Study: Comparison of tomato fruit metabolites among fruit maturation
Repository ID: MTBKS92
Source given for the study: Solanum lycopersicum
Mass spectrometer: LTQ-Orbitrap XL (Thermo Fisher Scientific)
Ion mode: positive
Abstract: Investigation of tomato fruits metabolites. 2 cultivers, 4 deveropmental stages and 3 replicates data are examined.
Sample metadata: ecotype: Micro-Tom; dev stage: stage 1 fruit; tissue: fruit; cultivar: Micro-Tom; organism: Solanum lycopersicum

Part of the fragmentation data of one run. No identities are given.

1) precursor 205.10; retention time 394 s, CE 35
173.84 ... 100

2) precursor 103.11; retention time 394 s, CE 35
102.56 ... 100, 103.54 ... 19

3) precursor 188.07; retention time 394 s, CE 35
187.63 ... 100

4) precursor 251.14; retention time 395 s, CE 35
186.79 ... 9, 190.24 ... 28, 214.75 ... 100, 222.89 ... 19, 227.83 ... 66, 230.80 ... 57

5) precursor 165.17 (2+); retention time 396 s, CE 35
156.25 ... 100

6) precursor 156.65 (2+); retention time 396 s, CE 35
156.29 ... 100

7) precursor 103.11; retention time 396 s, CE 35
102.51 ... 100, 103.59 ... 21

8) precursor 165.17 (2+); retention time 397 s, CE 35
164.72 ... 100

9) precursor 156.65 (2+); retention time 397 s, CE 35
156.28 ... 100

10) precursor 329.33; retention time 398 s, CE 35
328.93 ... 100

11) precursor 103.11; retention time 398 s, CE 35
102.57 ... 100, 103.60 ... 24

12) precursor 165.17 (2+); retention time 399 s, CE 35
164.78 ... 100

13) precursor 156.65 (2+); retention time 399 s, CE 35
156.30 ... 100

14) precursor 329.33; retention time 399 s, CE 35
328.90 ... 100

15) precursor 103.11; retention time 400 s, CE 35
102.56 ... 100, 103.55 ... 21

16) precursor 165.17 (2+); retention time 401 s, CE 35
164.75 ... 100

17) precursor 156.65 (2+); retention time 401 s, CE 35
148.04 ... 1, 156.31 ... 100

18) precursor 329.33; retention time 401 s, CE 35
328.94 ... 100

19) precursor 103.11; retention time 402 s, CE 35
102.53 ... 100, 103.53 ... 30

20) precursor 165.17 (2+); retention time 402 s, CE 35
164.70 ... 100, 165.75 ... 1

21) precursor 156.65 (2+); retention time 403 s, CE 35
148.16 ... 100

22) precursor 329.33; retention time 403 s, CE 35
328.90 ... 100

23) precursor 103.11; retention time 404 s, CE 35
102.52 ... 100, 103.57 ... 25

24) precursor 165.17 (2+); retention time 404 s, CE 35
164.76 ... 100

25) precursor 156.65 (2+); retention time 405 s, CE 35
156.28 ... 100

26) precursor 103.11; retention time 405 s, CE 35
102.55 ... 100

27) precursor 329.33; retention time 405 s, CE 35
310.78 ... 100

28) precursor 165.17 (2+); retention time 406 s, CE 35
164.80 ... 100

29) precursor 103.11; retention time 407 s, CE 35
102.54 ... 100, 103.60 ... 23

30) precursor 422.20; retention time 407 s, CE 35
206.75 ... 9, 224.47 ... 41, 242.43 ... 53, 386.47 ... 15, 403.48 ... 10, 404.37 ... 100

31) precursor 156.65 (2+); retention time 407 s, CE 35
156.29 ... 100

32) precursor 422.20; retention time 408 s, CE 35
206.73 ... 12, 224.62 ... 46, 241.92 ... 13, 242.62 ... 53, 386.46 ... 12, 403.75 ... 26, 404.51 ... 100

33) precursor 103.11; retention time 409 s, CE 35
102.54 ... 100, 103.52 ... 20

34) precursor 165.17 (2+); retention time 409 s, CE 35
164.74 ... 100, 165.73 ... 1

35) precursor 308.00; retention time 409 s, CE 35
137.82 ... 9, 166.84 ... 13, 215.85 ... 32, 235.00 ... 19, 262.86 ... 24, 272.75 ... 100, 277.34 ... 20

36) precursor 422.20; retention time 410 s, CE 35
206.64 ... 13, 224.51 ... 48, 241.80 ... 12, 242.57 ... 53, 385.86 ... 4, 386.64 ... 10, 403.46 ... 12, 404.41 ... 100

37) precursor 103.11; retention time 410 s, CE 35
102.53 ... 100, 103.57 ... 24

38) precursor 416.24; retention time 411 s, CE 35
415.82 ... 100

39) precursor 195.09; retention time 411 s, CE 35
134.85 ... 80, 176.84 ... 100

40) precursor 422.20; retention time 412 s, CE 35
206.66 ... 10, 224.47 ... 54, 241.94 ... 13, 242.62 ... 49, 386.42 ... 15, 403.74 ... 20, 404.42 ... 100

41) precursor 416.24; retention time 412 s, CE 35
415.80 ... 100

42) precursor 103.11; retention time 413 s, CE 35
102.55 ... 100, 103.57 ... 25

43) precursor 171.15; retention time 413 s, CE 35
162.92 ... 100

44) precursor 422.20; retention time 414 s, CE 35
206.61 ... 17, 224.45 ... 59, 242.35 ... 72, 385.62 ... 3, 386.37 ... 12, 402.93 ... 3, 403.84 ... 35, 404.44 ... 100

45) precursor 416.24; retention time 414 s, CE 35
415.84 ... 100

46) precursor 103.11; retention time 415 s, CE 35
102.50 ... 100, 103.60 ... 19

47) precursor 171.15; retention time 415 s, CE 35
152.88 ... 100

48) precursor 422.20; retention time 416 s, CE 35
206.69 ... 15, 224.41 ... 52, 241.81 ... 11, 242.46 ... 46, 386.42 ... 10, 403.28 ... 7, 404.43 ... 100

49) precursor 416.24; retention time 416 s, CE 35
415.88 ... 100

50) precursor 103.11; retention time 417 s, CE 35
102.56 ... 100, 103.57 ... 24

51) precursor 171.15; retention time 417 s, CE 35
152.97 ... 100
